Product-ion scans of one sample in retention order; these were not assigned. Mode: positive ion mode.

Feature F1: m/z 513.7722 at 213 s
strong (>30%): 136.075 155.081 156.076
medium (5-30%): 70.065 86.096 110.071 115.084 120.081 129.101 137.081 157.134 159.092 191.117 212.101 217.131 235.142 252.134 337.220 365.218 366.217 423.234 435.264

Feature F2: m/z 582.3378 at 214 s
strong (>30%): 253.165 582.338
medium (5-30%): 120.080 185.102 254.167 259.155 270.191 288.201 313.153 435.270 452.226
weak (<5%): 86.097 113.071 115.087 129.102 211.143 305.159 389.265 400.235 436.272 453.233 469.251

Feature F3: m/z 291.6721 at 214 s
strong (>30%): 120.080 253.165
medium (5-30%): 70.066 86.097 103.054 112.086 121.083 185.103 194.116 211.144 259.153
weak (<5%): 115.086 138.065 143.080 157.107 166.085 172.110 183.148 217.132 236.138 254.168 270.191

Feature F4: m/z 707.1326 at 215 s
strong (>30%): 120.081 129.102 166.086 216.097 216.132 226.117 237.122 354.212 530.290 643.374
medium (5-30%): 101.071 105.065 198.122 303.128 370.717 425.249 524.314 632.371 632.872 644.376 681.904 682.408

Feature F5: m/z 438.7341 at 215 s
strong (>30%): 136.075 146.059 188.070
medium (5-30%): 70.066 84.081 104.053 120.080 129.102 132.079 144.079 147.062 159.091 181.132 183.148 185.091 185.127 189.072 205.096 211.143 283.143 374.236 386.238

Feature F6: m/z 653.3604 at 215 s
strong (>30%): 129.102 166.086 226.117 230.112 468.243
medium (5-30%): 70.066 84.045 86.097 110.070 115.086 120.080 132.100 136.076 197.126 198.123 213.084 215.138 216.134 243.134 315.199 339.203 515.350

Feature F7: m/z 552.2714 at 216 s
strong (>30%): 136.075 183.148 299.138
medium (5-30%): 70.066 84.045 86.097 110.071 115.086 165.054 182.080 211.143 226.117 231.123 251.154 268.164 292.127 293.112 327.133 351.202 435.269 491.318 519.312

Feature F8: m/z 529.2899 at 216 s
strong (>30%): 120.080 129.102 136.075 165.054 182.080 183.148
medium (5-30%): 84.045 86.097 101.071 123.044 207.112 226.117 235.106 244.128 247.106 292.128 293.112 331.160 444.248 478.228 511.785 519.801

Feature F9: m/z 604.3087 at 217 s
strong (>30%): 110.071 129.101 136.075 165.054 171.149 182.081
medium (5-30%): 70.066 86.097 120.080 155.080 159.091 166.060 173.126 181.096 183.149 199.141 207.084 237.134 252.106 269.112 292.127 336.203

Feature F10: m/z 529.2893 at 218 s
strong (>30%): 120.080 129.101 136.075 165.053 182.080 183.148
medium (5-30%): 84.045 84.081 86.097 101.071 121.083 123.043 207.111 226.117 235.106 244.128 247.106 292.127 293.112 444.247 478.227 519.799

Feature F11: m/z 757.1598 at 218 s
strong (>30%): 120.080 166.085 173.127 226.117 237.122 344.180 354.212 730.404
medium (5-30%): 101.071 129.101 169.132 197.127 201.121 227.102 347.169 425.248 470.774 524.316 588.299 731.406 732.427 732.929

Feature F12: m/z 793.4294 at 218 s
strong (>30%): 120.080 129.102 183.148 292.127 293.112 310.138 339.201 520.274 591.310 793.430
medium (5-30%): 136.075 182.080 211.144 226.117 244.128 478.227 521.278 568.324 582.324 662.347 702.892 703.397

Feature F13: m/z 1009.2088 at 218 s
strong (>30%): 781.961 782.463 1009.209
medium (5-30%): 129.101 166.085 173.128 201.122 226.118 354.211 425.247 524.316 730.405 732.427 732.930 733.431 782.965 843.486 930.506
weak (<5%): 575.316 783.467 844.487 954.180

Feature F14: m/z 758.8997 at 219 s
strong (>30%): 120.080 166.085 173.127 237.122 344.180 588.299
medium (5-30%): 101.071 129.101 201.122 217.133 226.117 227.101 245.126 345.183 347.170 354.212 425.249 524.316 589.302 730.405 732.425 732.930

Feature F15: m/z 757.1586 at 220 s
strong (>30%): 344.179 588.298
medium (5-30%): 120.080 129.101 166.085 173.127 199.106 201.122 217.131 226.117 227.101 237.121 245.125 268.163 345.182 354.211 425.248 491.247 524.316 589.301 730.405 732.429

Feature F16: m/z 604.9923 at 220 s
strong (>30%): 136.075
medium (5-30%): 86.096 120.079 127.086 129.101 137.078 155.079 159.089 175.118 181.096 183.148 199.105 211.142 227.100 240.170 266.114 268.165 292.127 315.145 351.200 358.193 367.233

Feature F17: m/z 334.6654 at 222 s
strong (>30%): 120.080 136.074
medium (5-30%): 84.044 86.097 102.055 121.083 132.102 137.081 199.106 283.139 284.139 311.135
weak (<5%): 103.052 107.048 119.049 197.126 227.098 294.105

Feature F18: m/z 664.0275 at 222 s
strong (>30%): 199.106 227.101 358.194
medium (5-30%): 120.080 129.101 136.074 185.162 188.068 243.131 261.141 283.141 311.136 340.184 359.197
weak (<5%): 70.065 86.097 205.094 213.157 228.104 230.111 245.112 521.257

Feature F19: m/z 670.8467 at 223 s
strong (>30%): 136.074 199.106 217.131 227.100 235.141 245.126 358.194 470.231
medium (5-30%): 110.070 120.079 129.101 218.135 243.131 252.106 263.137 337.222 359.197 417.724 418.226 502.275 539.783 540.283

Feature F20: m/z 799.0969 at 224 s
strong (>30%): 120.079 166.084 169.131 185.162 197.126 213.157 226.116 237.120 310.209 354.210 425.247 524.314
medium (5-30%): 86.096 136.074 235.142 347.167 365.180 525.315 621.364 667.774 706.353 720.430

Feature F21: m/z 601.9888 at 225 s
strong (>30%): 86.097 120.079 129.101 136.073 143.116 166.085 169.132 185.163 197.125 199.104 217.131 226.116 227.101 326.166
medium (5-30%): 70.066 101.071 213.158 237.120 240.131 245.126 354.209 524.312

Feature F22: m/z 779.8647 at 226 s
strong (>30%): 185.090 350.167
medium (5-30%): 70.066 120.080 136.074 157.095 166.084 183.147 211.141 235.141 253.115 263.136 268.162 332.156 351.170 369.209 421.203 479.255 497.266 660.326
weak (<5%): 236.145 386.235

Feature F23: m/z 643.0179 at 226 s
strong (>30%): 136.074 249.156 351.198
medium (5-30%): 86.096 101.071 155.079 175.117 181.094 183.146 211.141 240.168 250.159 266.111 268.162 277.151 292.125 310.209 339.234 367.231 379.193 464.748 530.335

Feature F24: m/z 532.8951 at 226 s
strong (>30%): 136.074
medium (5-30%): 70.065 120.079 137.077 183.146 235.141 399.671 400.173 421.685 435.665 457.677 458.175
weak (<5%): 119.048 236.144 350.166 351.147 377.660 378.157 386.666 422.185 436.164 527.140

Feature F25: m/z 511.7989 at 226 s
strong (>30%): 86.097 120.079 129.101 136.073 185.162 233.125 235.141 239.148 261.118 405.727 406.225
medium (5-30%): 70.066 112.084 115.084 213.158 234.126 263.133 295.161 402.207 406.727 434.235 451.264

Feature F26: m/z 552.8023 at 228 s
strong (>30%): 120.079 217.131 218.147 227.100 245.125 326.168 365.216
medium (5-30%): 70.066 72.081 86.097 129.100 143.116 171.111 199.105 231.121 345.691 374.169 445.241 464.281 467.751 473.237 519.310

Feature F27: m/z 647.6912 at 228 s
strong (>30%): 129.101 136.074 249.157
medium (5-30%): 84.045 84.080 86.096 101.071 110.070 155.081 159.090 183.147 197.126 211.142 233.160 242.146 243.131 266.112 268.163 351.200 471.759 472.253 544.352

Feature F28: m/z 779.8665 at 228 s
strong (>30%): 233.162 261.157 350.168 392.249
medium (5-30%): 86.096 120.079 136.074 157.095 181.095 182.079 185.089 234.165 235.142 245.184 253.115 262.161 292.127 351.170 386.201 393.252 414.232 421.167

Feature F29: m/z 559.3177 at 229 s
strong (>30%): 86.097 136.075 144.079 171.091 185.163 266.111 327.143
medium (5-30%): 110.070 120.080 129.101 183.146 184.070 200.137 211.140 216.109 244.090 283.138 322.184 328.148 351.201 426.215 435.270

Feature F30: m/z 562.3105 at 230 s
strong (>30%): 120.080 129.102 136.074
medium (5-30%): 70.066 84.046 84.081 86.097 110.072 166.086 171.090 183.147 185.163 211.140 215.136 217.135 219.143 226.117 228.130 243.131 244.093 245.123 322.186

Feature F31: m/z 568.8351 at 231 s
strong (>30%): 136.074 339.201 405.245
medium (5-30%): 84.081 86.097 101.070 120.080 129.101 132.101 181.134 183.146 197.162 211.142 235.141 247.143 264.130 292.126 340.202 387.235 406.248 502.263 502.297

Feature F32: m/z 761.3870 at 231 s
strong (>30%): 120.080 159.111 269.105 295.138 323.168 380.169 392.189 397.162 410.201 485.236 640.361 673.336 682.345 682.846 747.863 748.366
medium (5-30%): 187.106 212.137 395.226 485.737 632.811 759.330

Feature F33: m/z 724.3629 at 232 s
strong (>30%): 169.132 197.127 233.147 326.168
medium (5-30%): 86.096 132.100 187.142 215.137 216.096 245.126 285.117 327.169 328.163 346.173 457.204 475.215 542.746 543.247 551.752 570.287 658.816 671.333

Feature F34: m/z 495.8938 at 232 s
strong (>30%): 70.066 120.079 169.132 197.126 201.122 394.145
medium (5-30%): 72.082 86.097 102.055 129.102 136.073 170.133 181.096 217.131 229.118 245.128 326.170 343.651 372.131 449.665 493.202 494.266

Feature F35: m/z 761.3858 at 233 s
strong (>30%): 120.080 159.111 269.104 295.137 323.168 380.168 392.189 397.163 410.200 485.235 640.362 673.335 682.343 682.845 747.864 748.364
medium (5-30%): 212.138 296.157 395.225 485.737 526.264 748.864

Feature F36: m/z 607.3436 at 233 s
strong (>30%): 120.080 136.074 182.080 183.147 233.163 261.157
medium (5-30%): 86.096 104.053 121.083 129.101 165.053 211.142 216.133 217.135 229.097 234.166 262.160 295.164 298.175 503.312 567.334 567.839

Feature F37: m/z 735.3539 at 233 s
strong (>30%): 169.132 183.146 188.069 197.126 205.095 212.101 735.354
medium (5-30%): 70.066 86.097 120.081 129.101 146.058 159.089 189.073 203.063 211.143 233.147 316.147 318.179 326.167 415.230 422.233

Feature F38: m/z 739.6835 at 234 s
strong (>30%): 183.147 188.069 205.095 212.101
medium (5-30%): 70.066 86.096 146.059 159.090 167.080 175.070 184.106 189.072 203.064 206.099 211.142 309.152 316.147 318.178 415.230 416.233 422.236 527.242

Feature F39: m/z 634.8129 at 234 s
strong (>30%): 279.132
medium (5-30%): 70.066 86.096 136.074 228.132 229.092 233.125 243.107 261.122 280.134 340.123 342.174 357.149 359.200 390.173 470.230 504.214 600.271 617.298
weak (<5%): 120.080 572.278 618.297

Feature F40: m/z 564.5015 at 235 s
strong (>30%): 86.096 159.090 167.080 175.069 183.147 184.106 188.069 212.102
medium (5-30%): 70.066 146.059 157.059 189.076 201.121 203.064 205.096 211.143 213.102 264.127 300.114 316.147 413.199 527.241

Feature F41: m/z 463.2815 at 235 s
strong (>30%): 120.078 191.113 219.108
medium (5-30%): 86.095 121.081 192.116 233.159 245.180
weak (<5%): 132.099 220.111 246.183 261.154 332.189

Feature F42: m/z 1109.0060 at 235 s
strong (>30%): 212.098 415.225 950.936 951.438 1109.006
medium (5-30%): 183.145 211.139 316.143 318.174 413.193 416.228 422.230 527.234 546.262 624.285 737.365 845.392 845.893 951.939 952.440 1006.465 1007.470

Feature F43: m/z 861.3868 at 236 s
strong (>30%): 299.132 327.126 350.163
medium (5-30%): 136.072 157.093 166.082 183.145 185.088 253.113 300.135 328.130 351.166 369.205 421.199 426.192 497.260 660.320
weak (<5%): 70.065 120.078 268.159 332.152 427.196

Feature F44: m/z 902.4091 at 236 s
strong (>30%): 235.102 358.189 382.168
medium (5-30%): 120.078 136.072 199.103 207.108 227.097 243.128 283.138 359.192 383.171 517.232 521.249 522.252 545.227 902.409
weak (<5%): 236.105 261.137 337.147 340.180 546.230

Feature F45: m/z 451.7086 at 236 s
strong (>30%): 120.079 136.072 207.108 235.101
medium (5-30%): 70.066 86.095 121.082 132.099 137.075 169.091 197.124 199.103 208.110 227.096 236.106 243.127 283.136 358.190 382.167
weak (<5%): 102.054 261.118 332.151

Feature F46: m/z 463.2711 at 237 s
strong (>30%): 120.075 191.109
medium (5-30%): 86.093 121.078 192.113 219.103 233.155 245.175
weak (<5%): 110.067 132.097 199.170 220.106 231.115 234.158 246.176 261.147

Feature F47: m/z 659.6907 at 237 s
strong (>30%): 129.096 159.085 200.130 439.727
medium (5-30%): 86.094 101.067 130.059 204.104 231.160 242.139 298.105 315.131 440.227 496.267 496.768 539.289 539.790 595.827 596.328 616.833 652.367 652.867

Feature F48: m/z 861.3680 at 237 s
strong (>30%): 299.125 327.119 350.155
medium (5-30%): 120.076 136.069 157.091 166.078 183.140 185.083 253.106 300.129 328.122 351.159 369.198 421.191 426.183 497.253 660.308
weak (<5%): 211.135 268.151 332.144 427.185

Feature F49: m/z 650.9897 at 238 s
strong (>30%): 120.075 217.124 219.139 227.092 247.133
medium (5-30%): 121.078 129.097 141.095 169.089 186.115 199.099 218.127 220.142 240.124 244.083 245.118 248.136 316.151 318.166 326.157 374.155 545.267

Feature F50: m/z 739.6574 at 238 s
strong (>30%): 86.093 129.097 136.070 159.085 183.141 188.062 205.089 212.094
medium (5-30%): 70.063 120.075 146.054 184.102 203.058 211.134 226.109 243.127 263.128 309.144 415.215 654.758 736.297 736.794

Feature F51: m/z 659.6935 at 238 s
strong (>30%): 129.097 130.060 159.085 200.131 439.727
medium (5-30%): 84.042 86.094 101.067 160.088 231.161 298.107 315.132 425.729 440.229 496.268 496.769 539.290 539.791 595.829 596.331 652.370 652.870

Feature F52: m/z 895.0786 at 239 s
strong (>30%): 323.158 392.177 410.187 640.340 641.344
medium (5-30%): 120.076 159.106 187.100 226.110 295.128 296.147 393.179 395.212 491.241 526.249 543.292 580.731 673.312 685.797 686.297 882.898 883.401

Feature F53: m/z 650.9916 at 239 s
strong (>30%): 120.076 217.125 219.140 227.094 247.133
medium (5-30%): 70.064 121.079 129.097 141.097 169.089 186.114 199.099 220.144 228.098 243.124 244.082 245.117 248.136 318.167 326.158 333.177 445.223

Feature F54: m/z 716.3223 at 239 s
strong (>30%): 129.097 130.060 159.085 200.131 620.818 621.318 677.357 677.858
medium (5-30%): 86.094 101.067 136.070 160.088 204.105 231.161 233.119 261.112 298.107 315.132 363.188 442.179 621.820 678.360

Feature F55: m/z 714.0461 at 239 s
strong (>30%): 129.097 130.060 159.085 200.131 315.132 620.817 621.318 677.357 677.859
medium (5-30%): 86.093 101.067 136.070 160.088 187.078 204.105 231.160 233.118 298.106 363.186 439.729 621.821 678.360

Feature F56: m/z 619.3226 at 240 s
strong (>30%): 120.079 217.129 219.145 227.098 247.139 326.165
medium (5-30%): 141.099 169.094 199.104 204.130 220.148 245.124 248.142 351.196 450.263 460.739 461.241 473.230 477.979 496.257 539.996 558.006

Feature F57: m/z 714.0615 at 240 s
strong (>30%): 129.100 159.088 620.831 621.333 677.372 677.873
medium (5-30%): 86.095 101.070 130.063 136.073 160.092 200.135 204.109 207.109 231.166 242.145 298.113 315.139 363.195 439.738 621.835 678.375

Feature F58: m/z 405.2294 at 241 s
strong (>30%): 120.078 253.161
medium (5-30%): 86.095 110.021 112.084 115.083 130.063 138.089 141.098 155.116 158.092 159.086 166.084 183.110 200.137 217.129 218.137 259.151 270.192 288.201 305.152 322.178

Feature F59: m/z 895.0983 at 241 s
strong (>30%): 323.165 392.185 410.196 491.250 640.355 641.357
medium (5-30%): 120.078 159.109 226.114 231.166 295.134 296.152 393.188 395.221 526.261 543.305 580.746 673.326 685.812 686.312 882.916 883.420

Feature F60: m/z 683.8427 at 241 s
strong (>30%): 120.078 199.104 219.145 227.098 247.139 326.164 372.206
medium (5-30%): 70.065 110.069 129.100 136.072 159.088 169.094 186.120 187.140 217.128 257.145 275.154 283.139 318.175 373.208 403.200

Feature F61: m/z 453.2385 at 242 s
strong (>30%): 120.080 217.131 219.147 247.141
medium (5-30%): 70.066 118.085 121.083 141.101 169.095 183.110 199.106 218.133 220.151 227.101 229.116 245.127 248.144 300.168 316.163 318.177 344.180 415.231

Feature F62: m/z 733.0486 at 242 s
strong (>30%): 279.131
medium (5-30%): 70.066 86.097 120.080 129.101 136.074 181.097 229.092 233.126 243.106 257.158 261.120 268.163 280.134 292.126 357.148 381.245 422.681 442.193 472.211 472.714 539.246

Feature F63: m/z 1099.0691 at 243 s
strong (>30%): 279.131 539.245 1099.067
medium (5-30%): 233.126 261.121 280.135 427.252 442.194 443.195 540.249 652.328 699.372 702.305
weak (<5%): 292.126 420.186 617.297 699.877 703.310 744.399 772.905 829.449 959.505

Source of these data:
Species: Mus musculus
Mass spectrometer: impact
Method: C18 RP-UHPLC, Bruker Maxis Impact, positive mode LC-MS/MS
